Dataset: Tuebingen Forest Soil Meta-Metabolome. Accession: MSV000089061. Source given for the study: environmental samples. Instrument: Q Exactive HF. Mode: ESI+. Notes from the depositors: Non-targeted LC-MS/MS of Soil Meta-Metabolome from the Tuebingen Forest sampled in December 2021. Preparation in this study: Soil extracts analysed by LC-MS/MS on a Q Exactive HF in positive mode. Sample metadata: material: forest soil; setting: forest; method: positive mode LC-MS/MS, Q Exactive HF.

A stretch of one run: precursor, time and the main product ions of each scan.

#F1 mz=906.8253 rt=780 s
m/z	norm. int.
226.9513	1.000
158.9641	0.537
90.9771	0.521
74.0970	0.402
362.9262	0.193
430.9119	0.064
294.9387	0.054
95.0858	0.044
227.9544	0.040
191.1786	0.038
81.0701	0.037
121.1011	0.030
253.1941	0.029
133.1013	0.028
119.0854	0.025
107.0855	0.025
159.1167	0.024
226.9738	0.023
173.1319	0.021
211.1478	0.020
135.1164	0.019
303.3428	0.019

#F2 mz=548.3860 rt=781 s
m/z	norm. int.
74.0970	1.000
57.0705	0.165
383.1401	0.067
439.2014	0.063
327.0775	0.054
495.2639	0.046
75.1003	0.036
95.0853	0.036
71.0858	0.031
126.0914	0.030
298.3472	0.026
81.0699	0.026
107.0860	0.023
191.1781	0.023
83.0858	0.021
173.1327	0.021
109.1008	0.020
313.3138	0.019
271.2086	0.019
477.4122	0.019
60.0447	0.017
90.9769	0.016

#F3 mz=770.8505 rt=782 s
m/z	norm. int.
226.9513	1.000
706.6310	0.619
90.9771	0.608
158.9641	0.532
74.0970	0.240
362.9265	0.099
227.9543	0.042
294.9397	0.037
57.0706	0.035
191.1792	0.031
430.9130	0.021
60.0451	0.019
228.9560	0.017
95.0860	0.016
159.9669	0.015
79.0548	0.013
81.0704	0.012
135.1166	0.012
121.1011	0.012
109.1020	0.011
158.9863	0.011
93.0700	0.011

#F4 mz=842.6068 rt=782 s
m/z	norm. int.
706.6314	1.000
707.6348	0.515
74.0970	0.448
182.1904	0.373
708.6376	0.117
95.0858	0.049
109.1015	0.038
191.1794	0.038
90.9771	0.037
133.1013	0.032
81.0703	0.031
706.7753	0.030
121.1011	0.025
253.1952	0.024
100.1122	0.022
303.3360	0.021
147.1166	0.020
309.0507	0.019
94.9575	0.019
83.0861	0.019
119.0860	0.018
123.1167	0.018

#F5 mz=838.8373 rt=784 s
m/z	norm. int.
226.9514	1.000
158.9641	0.495
90.9771	0.471
362.9264	0.174
706.6304	0.134
74.0970	0.094
294.9393	0.056
430.9132	0.049
227.9540	0.036
303.3266	0.030
95.0856	0.019
191.1784	0.018
228.9552	0.018
226.9734	0.014
159.9682	0.011
173.1323	0.011
350.2596	0.011
294.9702	0.010
109.1015	0.010
59.0494	0.010

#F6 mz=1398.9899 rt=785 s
m/z	norm. int.
495.2659	1.000
496.2691	0.655
439.2030	0.629
551.3286	0.490
607.3908	0.456
608.3943	0.412
552.3317	0.370
664.4565	0.365
383.1404	0.363
440.2065	0.343
663.4539	0.313
327.0776	0.158
384.1444	0.151
497.2719	0.109
665.4600	0.086
609.3969	0.084
553.3346	0.067
328.0819	0.050
441.2103	0.049
736.6650	0.036
226.9529	0.032
737.6731	0.028

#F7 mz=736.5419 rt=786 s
m/z	norm. int.
74.0970	1.000
57.0706	0.139
75.1003	0.113
496.2691	0.055
552.3317	0.042
440.2069	0.033
495.2654	0.029
608.3935	0.028
439.2034	0.024
383.1404	0.022
384.1436	0.021
58.0740	0.015
551.3290	0.014
327.0776	0.012
497.2718	0.012

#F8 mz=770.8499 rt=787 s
m/z	norm. int.
226.9513	1.000
90.9771	0.618
158.9640	0.575
706.6316	0.430
74.0970	0.125
362.9259	0.093
227.9550	0.053
294.9387	0.034
57.0706	0.025
706.7734	0.019
95.0858	0.019
159.9672	0.018
430.9117	0.018
303.3369	0.014
191.1801	0.014
107.0858	0.013
363.9302	0.012
171.1174	0.011
59.0496	0.011
60.0450	0.010

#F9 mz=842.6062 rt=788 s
m/z	norm. int.
706.6316	1.000
182.1904	0.515
707.6340	0.482
74.0970	0.408
708.6428	0.129
183.1938	0.055
90.9770	0.047
95.0857	0.046
191.1787	0.041
83.0860	0.033
133.1012	0.028
109.1013	0.027
253.1951	0.025
81.0704	0.025
518.2484	0.024
759.9045	0.024
729.5178	0.023
159.1173	0.022
492.2239	0.022
100.1127	0.021
135.1169	0.021
579.3627	0.020

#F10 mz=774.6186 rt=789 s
m/z	norm. int.
706.6313	1.000
707.6347	0.572
74.0970	0.259
708.6365	0.143
90.9770	0.040
57.0706	0.032
728.6134	0.031
191.1794	0.026
253.1952	0.025
133.1010	0.023
62.9824	0.022
362.2629	0.020
729.6188	0.017
113.1074	0.016
114.1278	0.016
709.6360	0.015
429.3324	0.013
81.0704	0.011
69.0704	0.011
75.1003	0.011
109.1018	0.010

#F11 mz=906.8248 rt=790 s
m/z	norm. int.
226.9512	1.000
158.9640	0.544
90.9771	0.535
74.0970	0.308
362.9262	0.199
430.9130	0.080
294.9386	0.058
227.9538	0.037
253.1945	0.032
191.1785	0.032
81.0701	0.030
95.0856	0.026
363.9291	0.024
105.0698	0.021
107.0851	0.020
119.0852	0.020
228.9542	0.019
109.1012	0.018
69.0704	0.016
795.5521	0.016
299.1996	0.015
171.1169	0.015

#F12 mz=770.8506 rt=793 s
m/z	norm. int.
226.9514	1.000
90.9771	0.612
158.9640	0.561
706.6313	0.417
74.0970	0.193
362.9259	0.083
227.9551	0.039
217.8681	0.031
57.0705	0.031
294.9391	0.028
191.1796	0.024
95.0859	0.018
81.0704	0.017
706.7738	0.015
60.0449	0.015
159.9675	0.014
363.9319	0.013
217.8423	0.013
303.3311	0.012
109.1016	0.011
253.1934	0.011
133.1018	0.011

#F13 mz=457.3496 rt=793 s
m/z	norm. int.
457.3508	1.000
74.0970	0.218
129.9878	0.056
57.0705	0.043
90.9771	0.039
184.8879	0.035
89.0603	0.026

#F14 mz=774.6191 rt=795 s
m/z	norm. int.
706.6315	1.000
707.6345	0.595
74.0970	0.220
708.6363	0.161
90.9771	0.036
219.7517	0.032
62.9823	0.030
57.0705	0.027
728.6109	0.026
95.0857	0.025
362.2653	0.025
81.0704	0.024
133.1012	0.022
191.1789	0.016
729.6165	0.015
253.1945	0.015
706.7557	0.014
122.0815	0.014
158.1174	0.013
709.6405	0.013
429.3297	0.012
301.2134	0.011

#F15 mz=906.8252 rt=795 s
m/z	norm. int.
226.9512	1.000
158.9640	0.528
90.9771	0.517
74.0970	0.287
362.9263	0.203
430.9129	0.073
294.9381	0.044
191.1788	0.039
227.9545	0.033
95.0856	0.025
173.1324	0.022
81.0704	0.022
253.1945	0.021
109.1014	0.020
133.1014	0.019
135.1165	0.018
149.1324	0.015
145.1006	0.015
119.0851	0.015
264.9309	0.015
67.0547	0.014
299.1996	0.014

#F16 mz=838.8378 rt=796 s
m/z	norm. int.
226.9513	1.000
90.9771	0.524
158.9640	0.520
74.0970	0.283
362.9261	0.151
706.6298	0.110
430.9125	0.053
294.9395	0.051
227.9542	0.035
191.1791	0.025
95.0858	0.023
303.3378	0.019
159.9673	0.018
75.1002	0.017
109.1012	0.015
69.0703	0.015
135.1169	0.015
121.1020	0.015
123.1166	0.015
363.9297	0.013
81.0701	0.012
133.1017	0.012

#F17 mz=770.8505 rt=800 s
m/z	norm. int.
226.9513	1.000
90.9771	0.638
158.9640	0.582
706.6315	0.321
74.0970	0.171
362.9254	0.093
227.9557	0.054
294.9383	0.033
159.9667	0.022
57.0705	0.021
60.0450	0.020
228.9557	0.017
191.1800	0.015
95.0857	0.014
81.0704	0.014
109.1014	0.012
706.7742	0.012
430.9169	0.011
135.1165	0.011

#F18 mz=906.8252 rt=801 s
m/z	norm. int.
226.9513	1.000
158.9640	0.516
90.9771	0.505
74.0970	0.260
362.9255	0.192
217.1325	0.079
430.9126	0.073
227.9544	0.048
294.9381	0.046
191.1788	0.037
95.0857	0.029
253.1954	0.026
121.1007	0.017
303.3330	0.017
81.0705	0.016
226.9728	0.016
228.9546	0.016
109.1015	0.015
133.1011	0.014
795.5464	0.014
363.9283	0.014
159.9673	0.013

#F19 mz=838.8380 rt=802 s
m/z	norm. int.
226.9514	1.000
158.9641	0.510
90.9771	0.462
74.0970	0.272
362.9261	0.167
706.6298	0.096
294.9395	0.051
430.9134	0.049
227.9553	0.037
219.7558	0.028
363.9284	0.018
95.0860	0.017
81.0702	0.016
75.1002	0.016
228.9580	0.015
109.1014	0.014
107.0859	0.014
191.1791	0.013
67.0547	0.013
364.9325	0.013
93.0698	0.011
123.1167	0.011

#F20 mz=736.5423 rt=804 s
m/z	norm. int.
74.0970	1.000
57.0705	0.157
551.3278	0.147
495.2658	0.106
607.3903	0.079
552.3318	0.069
663.4538	0.063
439.2035	0.055
608.3936	0.044
664.4572	0.039
496.2683	0.039
75.1003	0.038
345.1616	0.029
383.1396	0.021
440.2100	0.016
553.3361	0.012
95.0862	0.011
90.9771	0.011
303.3241	0.010

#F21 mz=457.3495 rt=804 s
m/z	norm. int.
457.3517	1.000
74.0971	0.249
303.3268	0.074
129.9876	0.054
57.0706	0.047
90.9772	0.042
89.0602	0.034
262.0667	0.029
50.0481	0.027

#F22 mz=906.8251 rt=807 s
m/z	norm. int.
226.9513	1.000
158.9641	0.516
90.9771	0.507
74.0970	0.238
362.9256	0.188
430.9114	0.083
294.9382	0.050
227.9537	0.037
191.1790	0.032
303.3506	0.021
109.1012	0.021
81.0701	0.020
226.9731	0.018
95.0857	0.018
173.1321	0.018
228.9556	0.016
121.1011	0.014
135.1167	0.013
107.0856	0.012
73.0470	0.011
123.1164	0.011
145.0998	0.011

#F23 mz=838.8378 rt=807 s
m/z	norm. int.
226.9513	1.000
158.9640	0.533
90.9771	0.507
74.0971	0.230
362.9262	0.188
706.6315	0.074
430.9146	0.056
294.9374	0.052
227.9544	0.036
191.1797	0.020
363.9295	0.015
107.0855	0.015
81.0700	0.013
303.3404	0.013
121.1013	0.013
228.9558	0.012
159.9683	0.012
161.1333	0.012
173.1328	0.011
265.9606	0.011
93.0700	0.011
109.1017	0.011

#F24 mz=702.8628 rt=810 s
m/z	norm. int.
226.9512	1.000
90.9771	0.725
158.9640	0.600
74.0970	0.107
362.9266	0.052
191.1788	0.049
89.0601	0.045
227.9551	0.042
57.0705	0.030
60.0451	0.029
294.9386	0.025
133.0858	0.023
93.0701	0.017
289.2523	0.017
81.0703	0.017
159.9672	0.015
133.1017	0.014
303.3156	0.013
95.0857	0.012
228.9558	0.012
109.1015	0.011
67.0547	0.011

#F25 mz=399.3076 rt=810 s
m/z	norm. int.
129.9876	1.000
399.3089	0.802
90.9771	0.477
62.9824	0.271
74.0970	0.171
197.9748	0.117
158.9641	0.084
85.9983	0.066
73.0288	0.040
265.9639	0.031
217.1060	0.027
170.8380	0.027
325.2718	0.026
69.0705	0.025
198.9562	0.025
297.0162	0.024
312.2963	0.023
158.0715	0.023

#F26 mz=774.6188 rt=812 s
m/z	norm. int.
706.6313	1.000
707.6345	0.535
74.0970	0.139
708.6348	0.134
90.9767	0.047
57.0703	0.032
728.6112	0.025
95.0855	0.025
303.3147	0.025
62.9823	0.024
212.1634	0.022
709.6315	0.020
706.7590	0.018
191.1786	0.016
109.1013	0.016
362.2602	0.015
173.1322	0.013
93.0698	0.013
176.8998	0.013
656.5206	0.011
118.0229	0.011
217.9201	0.011

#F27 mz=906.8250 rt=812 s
m/z	norm. int.
226.9513	1.000
158.9640	0.513
90.9771	0.497
362.9257	0.207
74.0970	0.110
430.9131	0.089
294.9390	0.054
227.9547	0.034
159.9672	0.018
191.1793	0.016
95.0858	0.014
303.3199	0.012
253.1954	0.011
265.9620	0.011
109.1015	0.010

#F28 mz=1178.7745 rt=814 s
m/z	norm. int.
226.9512	1.000
158.9639	0.403
90.9771	0.277
362.9258	0.274
430.9131	0.273
498.9010	0.065
294.9387	0.059
227.9546	0.039
566.8884	0.031
431.9162	0.020
363.9279	0.016
702.8539	0.012
228.9554	0.012
634.8721	0.010

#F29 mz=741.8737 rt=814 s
m/z	norm. int.
90.9771	1.000
265.9621	0.978
129.9877	0.938
226.9515	0.931
158.9642	0.687
197.9747	0.216
303.3307	0.179
64.9780	0.142
74.0970	0.137
62.9824	0.132
676.6198	0.123
200.9526	0.112
266.9661	0.063
720.7741	0.062
539.3544	0.051
227.9534	0.051
401.9379	0.050
95.0857	0.047
81.0702	0.042
57.0704	0.038
120.9863	0.036

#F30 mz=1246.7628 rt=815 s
m/z	norm. int.
226.9512	1.000
158.9639	0.361
430.9131	0.280
362.9259	0.276
90.9771	0.236
498.9005	0.078
294.9385	0.055
566.8878	0.045
227.9546	0.039
634.8771	0.020
431.9162	0.019
363.9289	0.016
228.9558	0.013
702.8633	0.012

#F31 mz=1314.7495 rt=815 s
m/z	norm. int.
226.9513	1.000
158.9640	0.337
430.9133	0.299
362.9260	0.283
90.9771	0.206
498.9009	0.094
566.8881	0.073
294.9388	0.059
227.9547	0.038
634.8759	0.028
431.9169	0.023
702.8631	0.020
363.9292	0.016
228.9560	0.012
770.8533	0.011

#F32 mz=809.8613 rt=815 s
m/z	norm. int.
226.9513	1.000
90.9771	0.960
158.9641	0.646
362.9261	0.131
242.9253	0.124
106.9506	0.113
265.9626	0.083
430.9116	0.072
129.9878	0.065
64.9780	0.055
216.9224	0.050
174.9383	0.047
220.8155	0.046
306.8935	0.042
80.9484	0.037
226.9775	0.032
227.9553	0.030
294.9370	0.029
200.9522	0.027
735.0321	0.018
126.8271	0.017
200.8625	0.017

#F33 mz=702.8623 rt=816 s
m/z	norm. int.
226.9513	1.000
90.9771	0.784
158.9640	0.598
362.9265	0.049
80.9483	0.048
227.9546	0.046
294.9390	0.029
216.9222	0.024
228.9559	0.014
159.9674	0.014
91.9804	0.013
303.3420	0.012
296.8644	0.011

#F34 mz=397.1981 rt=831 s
m/z	norm. int.
187.1114	1.000
74.0971	0.285
188.1152	0.149
147.0805	0.101
397.1972	0.092
145.0648	0.065
224.2665	0.063
264.8728	0.061
303.3367	0.061
173.0944	0.060
201.1260	0.059
57.0705	0.052
123.1173	0.052
208.8820	0.051
216.8910	0.051
80.9483	0.049
129.0155	0.046
342.7565	0.043

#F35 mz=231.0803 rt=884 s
m/z	norm. int.
231.0802	1.000
119.0857	0.150
187.1481	0.143
215.1800	0.138
159.1172	0.120
145.1008	0.118
203.0857	0.118
95.0859	0.102
131.0860	0.096
121.1013	0.093
147.1164	0.088
107.0857	0.085
109.1016	0.080
173.1319	0.080
105.0698	0.079
224.2808	0.079
173.0970	0.078
69.0703	0.075
174.1271	0.075
81.0703	0.075
227.0207	0.073
215.1430	0.070

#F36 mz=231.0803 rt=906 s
m/z	norm. int.
231.0800	1.000
119.0858	0.169
203.0852	0.157
187.1481	0.156
95.0861	0.132
173.1323	0.132
105.0702	0.131
174.1283	0.126
159.1169	0.122
93.0702	0.102
57.0706	0.096
145.1012	0.096
149.0592	0.088
215.1429	0.086
69.0706	0.084
107.0859	0.084
189.1646	0.084
81.0702	0.083
131.0858	0.083
161.0819	0.078
133.1015	0.076
137.0830	0.073

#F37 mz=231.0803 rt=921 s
m/z	norm. int.
231.0800	1.000
95.0859	0.178
119.0854	0.155
145.1010	0.147
227.0216	0.145
159.1163	0.120
203.0854	0.118
109.1012	0.116
187.1469	0.106
174.1273	0.105
69.0702	0.105
105.0700	0.105
107.0856	0.098
131.0850	0.097
147.1165	0.095
215.1786	0.095
133.1008	0.091
93.0700	0.091
173.1322	0.086
189.1630	0.086
121.1008	0.082
161.0819	0.078

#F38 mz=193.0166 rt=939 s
m/z	norm. int.
135.1167	1.000
104.0707	0.983
121.1011	0.970
95.0856	0.918
167.0550	0.897
81.0702	0.882
73.0472	0.824
93.0701	0.770
109.1012	0.670
56.0500	0.652
147.1167	0.644
57.0704	0.625
119.0858	0.615
107.0855	0.610
133.1013	0.602
193.0163	0.591
105.0704	0.561
149.0957	0.534
149.0452	0.494
55.0550	0.491
69.0705	0.490
83.0861	0.488
